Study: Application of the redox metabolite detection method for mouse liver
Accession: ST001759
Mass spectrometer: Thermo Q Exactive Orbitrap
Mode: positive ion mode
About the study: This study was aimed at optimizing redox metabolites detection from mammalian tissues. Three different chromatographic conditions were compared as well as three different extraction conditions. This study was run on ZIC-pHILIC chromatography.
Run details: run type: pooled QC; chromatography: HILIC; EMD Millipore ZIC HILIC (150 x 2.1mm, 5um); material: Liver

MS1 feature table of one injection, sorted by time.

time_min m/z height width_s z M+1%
7.36 242.124 2.2e5 21 - -
7.36 218.139 9.4e4 14 - -
7.36 192.123 9.3e4 20 - -
7.36 278.065 4.0e4 20 - -
7.36 139.075 3.0e4 62 - -
7.36 278.269 2.7e4 38 - -
7.36 197.154 2.6e4 17 - -
7.36 170.118 2.4e4 48 - -
7.36 617.179 2.3e4 8 - -
7.38 262.091 1.8e5 24 - -
7.38 225.072 1.3e5 23 - -
7.38 119.085 1.1e5 59 - -
7.38 264.106 1.1e5 20 - -
7.38 160.034 7.9e4 21 - -
7.38 116.074 7.2e4 18 - -
7.38 125.096 3.5e4 140 - -
7.38 314.146 2.5e4 11 - -
7.38 168.138 2.4e4 6 - -
7.41 116.066 1.3e5 15 - -
7.41 116.076 6.7e4 15 - -
7.41 75.076 4.5e4 17 - -
7.41 252.009 3.3e4 12 - -
7.41 236.113 2.7e4 90 - -
7.41 388.393 2.3e4 26 - -
7.43 226.045 1.6e5 18 - -
7.43 90.055 1.1e5 18 - -
7.43 117.068 7.3e4 15 - -
7.43 610.091 6.9e4 14 - -
7.43 121.081 5.0e4 15 - -
7.43 206.102 4.4e4 15 - -
7.43 116.105 4.0e4 17 - -
7.43 270.217 3.7e4 71 - -
7.43 578.063 3.6e4 11 - -
7.43 632.073 3.3e4 6 - -
7.43 126.091 3.0e4 27 - -
7.43 116.078 2.8e4 12 - -
7.43 120.081 2.7e4 20 - -
7.43 156.102 2.5e4 23 - -
7.43 327.158 2.3e4 14 - -
7.46 556.081 1.8e5 15 1 20
7.46 400.146 1.4e5 14 - -
7.46 241.117 9.2e4 20 - -
7.46 276.126 8.9e4 15 - -
7.46 314.180 8.3e4 14 - -
7.46 159.065 7.9e4 17 - -
7.46 90.091 7.4e4 26 - -
7.46 178.123 4.4e4 80 - -
7.46 177.055 3.8e4 136 - -
7.46 247.092 3.7e4 17 - -
7.46 345.020 3.4e4 9 - -
7.46 509.323 3.0e4 77 - -
7.46 173.119 2.7e4 77 - -
7.48 119.049 1.9e5 18 - -
7.48 213.098 1.9e5 72 - -
7.48 250.051 1.4e5 24 - -
7.48 115.123 1.0e5 65 - -
7.48 174.085 9.9e4 20 - -
7.48 211.105 9.4e4 14 - -
7.48 138.055 8.6e4 27 - -
7.48 248.027 6.8e4 20 - -
7.48 466.156 5.5e4 11 - -
7.48 150.112 5.5e4 118 - -
7.48 348.091 4.7e4 20 - -
7.48 207.057 4.6e4 33 - -
7.48 145.170 4.4e4 154 - -
7.48 156.077 4.4e4 42 - -
7.48 611.183 4.2e4 103 - -
7.48 191.105 4.2e4 15 - -
7.48 273.108 4.1e4 24 - -
7.48 121.065 4.0e4 14 - -
7.48 232.169 3.6e4 87 - -
7.48 557.246 3.5e4 38 - -
7.48 225.087 3.5e4 9 - -
7.48 279.031 3.4e4 14 - -
7.48 614.482 3.2e4 62 - -
7.48 127.075 3.2e4 21 - -
7.48 203.139 3.1e4 12 - -
7.48 211.180 2.8e4 9 - -
7.48 195.088 2.7e4 32 - -
7.48 91.054 2.6e4 15 - -
7.48 204.063 2.3e4 8 - -
7.51 147.044 2.0e5 20 - -
7.51 210.089 1.7e5 15 - -
7.51 143.040 3.9e4 101 - -
7.51 236.072 3.6e4 12 - -
7.51 194.067 3.0e4 11 - -
7.51 172.141 2.9e4 17 - -
7.53 329.046 1.4e5 18 - -
7.53 145.100 8.7e4 20 - -
7.53 211.169 3.3e4 69 - -
7.53 445.119 2.8e4 11 - -
7.56 175.058 1.4e5 17 - -
7.56 152.071 6.8e4 18 - -
7.56 758.219 3.1e4 26 - -
7.56 277.040 2.7e4 12 - -
7.58 440.138 1.0e5 18 - -
7.58 456.112 6.4e4 17 - -
7.58 208.191 3.3e4 15 - -
7.58 302.159 3.1e4 15 - -
7.58 358.172 2.5e4 12 - -
